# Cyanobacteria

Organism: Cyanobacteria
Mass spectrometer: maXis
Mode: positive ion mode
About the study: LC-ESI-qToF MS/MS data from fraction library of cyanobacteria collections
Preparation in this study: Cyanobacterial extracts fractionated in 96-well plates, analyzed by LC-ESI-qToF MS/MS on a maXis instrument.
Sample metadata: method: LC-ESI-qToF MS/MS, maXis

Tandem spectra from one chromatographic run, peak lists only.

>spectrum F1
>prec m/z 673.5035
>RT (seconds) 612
|| Ion m/z || Relative intensity ||
|| 275.160 || 48.6 ||
|| 303.190 || 22.5 ||
|| 304.200 || 22.0 ||
|| 305.204 || 13.1 ||
|| 319.187 || 12.6 ||
|| 319.234 || 10.8 ||
|| 346.245 || 12.5 ||
|| 349.198 || 31.9 ||
|| 350.207 || 12.3 ||
|| 626.444 || 18.0 ||
|| 627.456 || 100.0 ||
|| 628.461 || 42.7 ||
|| 629.463 || 16.1 ||
|| 671.452 || 31.9 ||

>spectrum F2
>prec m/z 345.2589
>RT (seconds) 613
|| Ion m/z || Relative intensity ||
|| 98.097 || 9.4 ||
|| 121.100 || 9.0 ||
|| 123.081 || 11.0 ||
|| 143.079 || 8.4 ||
|| 155.112 || 9.8 ||
|| 173.129 || 10.0 ||
|| 175.104 || 11.4 ||
|| 195.091 || 8.6 ||
|| 209.135 || 10.4 ||
|| 211.010 || 10.2 ||
|| 255.169 || 8.8 ||
|| 255.226 || 10.8 ||
|| 343.136 || 8.6 ||
|| 343.223 || 100.0 ||

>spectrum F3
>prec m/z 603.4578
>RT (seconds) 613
|| Ion m/z || Relative intensity ||
|| 239.125 || 4.3 ||
|| 247.168 || 5.6 ||
|| 275.160 || 89.1 ||
|| 276.163 || 19.4 ||
|| 289.181 || 5.7 ||
|| 345.236 || 13.6 ||
|| 346.243 || 15.6 ||
|| 347.252 || 5.7 ||
|| 348.256 || 4.0 ||
|| 557.415 || 100.0 ||
|| 558.420 || 33.0 ||
|| 559.423 || 7.6 ||
|| 601.400 || 6.4 ||
|| 601.462 || 25.7 ||

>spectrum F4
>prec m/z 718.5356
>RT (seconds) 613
|| Ion m/z || Relative intensity ||
|| 223.129 || 42.6 ||
|| 263.162 || 21.3 ||
|| 275.160 || 100.0 ||
|| 276.161 || 25.1 ||
|| 315.191 || 80.4 ||
|| 316.192 || 35.2 ||
|| 330.215 || 27.1 ||
|| 343.225 || 32.5 ||
|| 413.264 || 37.7 ||
|| 675.458 || 47.7 ||
|| 676.457 || 23.6 ||
|| 677.473 || 33.3 ||
|| 715.474 || 23.8 ||
|| 716.482 || 26.1 ||

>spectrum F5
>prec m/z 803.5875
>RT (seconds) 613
|| Ion m/z || Relative intensity ||
|| 145.109 || 10.1 ||
|| 155.069 || 7.9 ||
|| 226.949 || 9.0 ||
|| 287.117 || 8.1 ||
|| 301.141 || 14.8 ||
|| 302.147 || 9.4 ||
|| 315.129 || 8.4 ||
|| 359.213 || 9.4 ||
|| 362.922 || 9.1 ||
|| 413.265 || 100.0 ||
|| 414.271 || 27.4 ||
|| 557.455 || 8.0 ||
|| 739.475 || 12.8 ||
|| 801.495 || 12.1 ||

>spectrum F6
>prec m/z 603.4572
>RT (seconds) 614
|| Ion m/z || Relative intensity ||
|| 189.120 || 4.5 ||
|| 233.150 || 3.7 ||
|| 235.133 || 3.9 ||
|| 263.159 || 3.8 ||
|| 275.161 || 100.0 ||
|| 276.164 || 19.0 ||
|| 345.241 || 4.0 ||
|| 346.246 || 21.0 ||
|| 347.250 || 5.5 ||
|| 557.416 || 74.7 ||
|| 558.419 || 35.2 ||
|| 559.417 || 7.1 ||
|| 601.398 || 4.5 ||
|| 601.464 || 33.7 ||

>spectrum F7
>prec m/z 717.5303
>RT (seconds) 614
|| Ion m/z || Relative intensity ||
|| 263.160 || 26.5 ||
|| 275.161 || 64.2 ||
|| 295.148 || 26.0 ||
|| 315.193 || 100.0 ||
|| 316.194 || 24.1 ||
|| 343.225 || 23.6 ||
|| 344.230 || 21.5 ||
|| 345.235 || 38.7 ||
|| 363.246 || 23.2 ||
|| 393.218 || 23.2 ||
|| 395.237 || 22.8 ||
|| 413.263 || 21.4 ||
|| 675.462 || 30.1 ||
|| 715.474 || 60.4 ||

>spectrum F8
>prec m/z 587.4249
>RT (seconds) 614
|| Ion m/z || Relative intensity ||
|| 175.107 || 34.9 ||
|| 177.088 || 21.0 ||
|| 203.105 || 34.0 ||
|| 205.083 || 26.8 ||
|| 220.105 || 20.0 ||
|| 275.161 || 81.9 ||
|| 276.166 || 29.7 ||
|| 303.192 || 25.3 ||
|| 315.189 || 16.9 ||
|| 345.238 || 55.9 ||
|| 346.247 || 19.8 ||
|| 407.272 || 19.2 ||
|| 545.414 || 100.0 ||
|| 585.407 || 27.2 ||

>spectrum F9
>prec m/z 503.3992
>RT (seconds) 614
|| Ion m/z || Relative intensity ||
|| 194.128 || 9.6 ||
|| 223.129 || 9.0 ||
|| 234.158 || 13.0 ||
|| 235.134 || 11.4 ||
|| 275.161 || 100.0 ||
|| 276.164 || 16.5 ||
|| 277.170 || 10.0 ||
|| 301.213 || 11.9 ||
|| 315.192 || 78.8 ||
|| 316.196 || 22.1 ||
|| 343.222 || 14.4 ||
|| 345.240 || 9.0 ||
|| 458.361 || 8.9 ||
|| 501.357 || 29.3 ||

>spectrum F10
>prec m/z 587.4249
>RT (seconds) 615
|| Ion m/z || Relative intensity ||
|| 205.083 || 22.2 ||
|| 220.109 || 21.1 ||
|| 235.126 || 14.2 ||
|| 275.162 || 82.0 ||
|| 276.163 || 18.3 ||
|| 345.239 || 38.0 ||
|| 346.246 || 40.5 ||
|| 347.256 || 24.4 ||
|| 363.249 || 14.9 ||
|| 500.375 || 14.3 ||
|| 543.366 || 25.0 ||
|| 545.415 || 100.0 ||
|| 546.420 || 16.1 ||
|| 585.404 || 16.3 ||

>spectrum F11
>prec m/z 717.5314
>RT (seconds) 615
|| Ion m/z || Relative intensity ||
|| 223.130 || 28.2 ||
|| 275.162 || 91.7 ||
|| 279.155 || 28.8 ||
|| 295.150 || 26.9 ||
|| 315.191 || 100.0 ||
|| 316.194 || 26.2 ||
|| 344.228 || 26.9 ||
|| 345.242 || 31.5 ||
|| 346.245 || 38.0 ||
|| 361.234 || 27.9 ||
|| 379.243 || 32.1 ||
|| 395.241 || 35.1 ||
|| 499.344 || 26.6 ||
|| 675.460 || 31.5 ||

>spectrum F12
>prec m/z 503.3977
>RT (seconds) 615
|| Ion m/z || Relative intensity ||
|| 195.100 || 10.5 ||
|| 215.138 || 7.3 ||
|| 233.153 || 7.3 ||
|| 234.159 || 14.3 ||
|| 235.128 || 7.2 ||
|| 275.161 || 100.0 ||
|| 276.164 || 15.2 ||
|| 301.212 || 11.3 ||
|| 315.194 || 38.3 ||
|| 316.192 || 9.8 ||
|| 344.234 || 7.3 ||
|| 346.246 || 8.2 ||
|| 500.504 || 8.9 ||
|| 501.358 || 15.2 ||

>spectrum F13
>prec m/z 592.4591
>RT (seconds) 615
|| Ion m/z || Relative intensity ||
|| 267.162 || 12.5 ||
|| 269.166 || 12.4 ||
|| 275.159 || 51.5 ||
|| 276.164 || 16.7 ||
|| 303.193 || 43.9 ||
|| 345.241 || 24.3 ||
|| 346.247 || 14.3 ||
|| 347.254 || 14.8 ||
|| 374.276 || 15.2 ||
|| 375.288 || 12.3 ||
|| 393.301 || 11.0 ||
|| 545.417 || 100.0 ||
|| 546.417 || 55.1 ||
|| 547.421 || 16.5 ||

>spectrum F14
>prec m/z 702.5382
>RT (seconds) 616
|| Ion m/z || Relative intensity ||
|| 226.949 || 31.0 ||
|| 275.160 || 56.5 ||
|| 279.155 || 21.4 ||
|| 301.177 || 37.1 ||
|| 309.165 || 24.6 ||
|| 315.192 || 65.6 ||
|| 316.198 || 20.8 ||
|| 330.212 || 59.3 ||
|| 331.221 || 25.2 ||
|| 375.212 || 25.6 ||
|| 653.472 || 100.0 ||
|| 654.476 || 64.7 ||
|| 655.482 || 27.6 ||
|| 699.475 || 23.1 ||

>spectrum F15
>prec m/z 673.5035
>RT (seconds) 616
|| Ion m/z || Relative intensity ||
|| 133.060 || 6.0 ||
|| 275.161 || 19.6 ||
|| 276.166 || 4.7 ||
|| 303.190 || 17.4 ||
|| 304.199 || 15.3 ||
|| 305.208 || 5.2 ||
|| 345.238 || 4.1 ||
|| 346.244 || 5.1 ||
|| 349.198 || 17.1 ||
|| 351.211 || 3.8 ||
|| 627.458 || 100.0 ||
|| 628.460 || 47.5 ||
|| 629.460 || 8.2 ||
|| 630.476 || 4.9 ||

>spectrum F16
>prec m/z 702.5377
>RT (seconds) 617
|| Ion m/z || Relative intensity ||
|| 275.161 || 100.0 ||
|| 276.162 || 25.6 ||
|| 291.155 || 29.5 ||
|| 301.175 || 23.7 ||
|| 309.165 || 36.0 ||
|| 315.192 || 52.4 ||
|| 316.197 || 21.7 ||
|| 330.213 || 45.9 ||
|| 331.216 || 24.6 ||
|| 652.462 || 20.4 ||
|| 653.474 || 64.7 ||
|| 654.479 || 28.2 ||
|| 655.480 || 25.6 ||
|| 699.472 || 25.1 ||

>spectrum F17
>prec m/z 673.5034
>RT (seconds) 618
|| Ion m/z || Relative intensity ||
|| 133.061 || 7.7 ||
|| 275.162 || 14.5 ||
|| 276.164 || 4.5 ||
|| 303.192 || 19.9 ||
|| 304.201 || 9.7 ||
|| 305.204 || 8.0 ||
|| 345.238 || 7.5 ||
|| 346.245 || 5.4 ||
|| 347.251 || 7.1 ||
|| 349.197 || 13.9 ||
|| 627.459 || 100.0 ||
|| 628.462 || 39.5 ||
|| 629.465 || 11.1 ||
|| 671.446 || 4.6 ||

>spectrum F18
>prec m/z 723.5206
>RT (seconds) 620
|| Ion m/z || Relative intensity ||
|| 275.160 || 48.2 ||
|| 299.163 || 50.4 ||
|| 301.142 || 24.0 ||
|| 315.193 || 43.6 ||
|| 343.220 || 27.1 ||
|| 345.241 || 30.8 ||
|| 356.232 || 53.5 ||
|| 403.251 || 31.1 ||
|| 675.458 || 44.7 ||
|| 676.466 || 28.9 ||
|| 677.471 || 100.0 ||
|| 678.474 || 35.3 ||
|| 721.464 || 45.8 ||
|| 721.525 || 31.3 ||

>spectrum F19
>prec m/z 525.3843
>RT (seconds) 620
|| Ion m/z || Relative intensity ||
|| 170.155 || 9.3 ||
|| 203.103 || 73.3 ||
|| 204.105 || 14.7 ||
|| 275.158 || 17.5 ||
|| 315.192 || 100.0 ||
|| 316.193 || 34.3 ||
|| 343.225 || 10.5 ||
|| 344.232 || 9.4 ||
|| 345.241 || 16.7 ||
|| 346.241 || 9.5 ||
|| 361.233 || 11.7 ||
|| 522.590 || 13.5 ||
|| 523.557 || 8.2 ||
|| 523.601 || 10.1 ||

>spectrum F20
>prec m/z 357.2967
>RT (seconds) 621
|| Ion m/z || Relative intensity ||
|| 149.099 || 50.0 ||
|| 179.148 || 52.9 ||
|| 189.099 || 48.1 ||
|| 247.131 || 52.9 ||
|| 289.178 || 47.1 ||
|| 290.177 || 45.2 ||
|| 314.186 || 57.7 ||
|| 319.259 || 66.4 ||
|| 339.221 || 46.2 ||
|| 341.202 || 48.1 ||
|| 343.198 || 47.1 ||
|| 343.246 || 47.1 ||
|| 354.246 || 51.0 ||
|| 355.247 || 100.0 ||

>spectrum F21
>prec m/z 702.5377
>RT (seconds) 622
|| Ion m/z || Relative intensity ||
|| 275.160 || 100.0 ||
|| 289.175 || 33.4 ||
|| 301.175 || 33.7 ||
|| 309.164 || 49.5 ||
|| 315.192 || 36.9 ||
|| 330.215 || 45.5 ||
|| 331.219 || 25.7 ||
|| 343.224 || 24.9 ||
|| 345.238 || 25.5 ||
|| 347.253 || 21.2 ||
|| 652.461 || 21.6 ||
|| 653.470 || 69.7 ||
|| 654.476 || 44.7 ||
|| 699.479 || 23.6 ||

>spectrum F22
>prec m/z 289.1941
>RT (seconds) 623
|| Ion m/z || Relative intensity ||
|| 122.055 || 21.7 ||
|| 134.112 || 23.2 ||
|| 144.101 || 22.7 ||
|| 158.121 || 52.0 ||
|| 160.135 || 39.4 ||
|| 203.025 || 26.3 ||
|| 203.150 || 26.3 ||
|| 220.937 || 24.3 ||
|| 245.186 || 22.2 ||
|| 253.205 || 22.7 ||
|| 271.242 || 21.2 ||
|| 273.217 || 100.0 ||
|| 286.316 || 21.7 ||
|| 287.110 || 26.3 ||

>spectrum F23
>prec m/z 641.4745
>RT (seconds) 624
|| Ion m/z || Relative intensity ||
|| 179.100 || 7.8 ||
|| 275.161 || 29.8 ||
|| 303.191 || 7.4 ||
|| 315.191 || 47.3 ||
|| 316.195 || 13.6 ||
|| 319.187 || 11.6 ||
|| 333.206 || 7.1 ||
|| 343.223 || 12.6 ||
|| 344.230 || 7.9 ||
|| 445.329 || 7.9 ||
|| 595.431 || 100.0 ||
|| 596.434 || 28.7 ||
|| 639.409 || 34.7 ||
|| 641.475 || 9.4 ||

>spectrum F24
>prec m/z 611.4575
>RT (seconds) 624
|| Ion m/z || Relative intensity ||
|| 269.201 || 49.2 ||
|| 275.158 || 68.3 ||
|| 285.229 || 47.6 ||
|| 305.247 || 53.2 ||
|| 336.930 || 46.0 ||
|| 362.928 || 59.5 ||
|| 363.248 || 53.2 ||
|| 563.413 || 61.9 ||
|| 569.413 || 65.1 ||
|| 579.819 || 46.0 ||
|| 608.386 || 64.3 ||
|| 609.384 || 68.3 ||
|| 609.421 || 100.0 ||
|| 609.762 || 51.6 ||

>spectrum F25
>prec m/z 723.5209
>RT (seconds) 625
|| Ion m/z || Relative intensity ||
|| 219.100 || 37.2 ||
|| 259.130 || 28.2 ||
|| 275.161 || 37.5 ||
|| 299.160 || 31.0 ||
|| 309.166 || 46.8 ||
|| 315.192 || 62.6 ||
|| 330.216 || 100.0 ||
|| 349.197 || 26.7 ||
|| 401.227 || 28.7 ||
|| 675.455 || 29.9 ||
|| 677.472 || 100.0 ||
|| 678.472 || 34.6 ||
|| 721.460 || 67.5 ||
|| 721.499 || 29.1 ||

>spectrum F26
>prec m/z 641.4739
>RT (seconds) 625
|| Ion m/z || Relative intensity ||
|| 274.192 || 13.5 ||
|| 275.162 || 71.7 ||
|| 276.164 || 14.7 ||
|| 283.263 || 10.8 ||
|| 315.192 || 75.0 ||
|| 316.194 || 21.8 ||
|| 344.234 || 12.5 ||
|| 471.104 || 15.1 ||
|| 595.327 || 9.7 ||
|| 595.432 || 100.0 ||
|| 596.433 || 55.4 ||
|| 597.442 || 17.0 ||
|| 639.409 || 49.5 ||
|| 641.471 || 15.2 ||

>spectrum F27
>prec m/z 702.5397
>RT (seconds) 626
|| Ion m/z || Relative intensity ||
|| 275.161 || 100.0 ||
|| 276.164 || 27.4 ||
|| 309.166 || 47.1 ||
|| 315.191 || 32.3 ||
|| 330.218 || 20.2 ||
|| 331.219 || 16.4 ||
|| 343.224 || 17.1 ||
|| 346.245 || 36.9 ||
|| 347.251 || 21.1 ||
|| 349.197 || 19.9 ||
|| 377.226 || 27.2 ||
|| 557.414 || 23.7 ||
|| 653.472 || 44.1 ||
|| 654.479 || 25.6 ||

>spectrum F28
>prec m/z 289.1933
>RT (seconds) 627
|| Ion m/z || Relative intensity ||
|| 98.962 || 49.5 ||
|| 135.005 || 51.5 ||
|| 140.107 || 100.0 ||
|| 155.983 || 45.4 ||
|| 157.098 || 59.6 ||
|| 158.119 || 38.4 ||
|| 160.131 || 46.5 ||
|| 163.111 || 38.4 ||
|| 229.127 || 39.4 ||
|| 261.148 || 44.4 ||
|| 273.216 || 75.8 ||
|| 277.061 || 42.4 ||
|| 287.226 || 39.4 ||
|| 287.305 || 43.4 ||

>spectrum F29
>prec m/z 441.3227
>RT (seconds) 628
|| Ion m/z || Relative intensity ||
|| 125.108 || 82.1 ||
|| 158.965 || 82.1 ||
|| 173.080 || 66.7 ||
|| 189.172 || 65.4 ||
|| 197.226 || 71.8 ||
|| 311.091 || 60.3 ||
|| 315.152 || 100.0 ||
|| 373.106 || 74.4 ||
|| 397.303 || 59.0 ||
|| 425.305 || 68.0 ||
|| 439.080 || 61.6 ||
|| 439.230 || 82.1 ||
|| 439.281 || 96.2 ||
|| 439.499 || 60.3 ||

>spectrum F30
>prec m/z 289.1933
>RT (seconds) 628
|| Ion m/z || Relative intensity ||
|| 140.105 || 81.0 ||
|| 142.119 || 41.9 ||
|| 146.120 || 41.0 ||
|| 158.119 || 45.7 ||
|| 159.125 || 47.6 ||
|| 160.131 || 46.7 ||
|| 161.145 || 45.7 ||
|| 183.182 || 41.0 ||
|| 217.036 || 41.0 ||
|| 273.216 || 100.0 ||
|| 274.221 || 47.6 ||
|| 287.111 || 36.2 ||
|| 287.199 || 35.3 ||
|| 287.316 || 39.1 ||
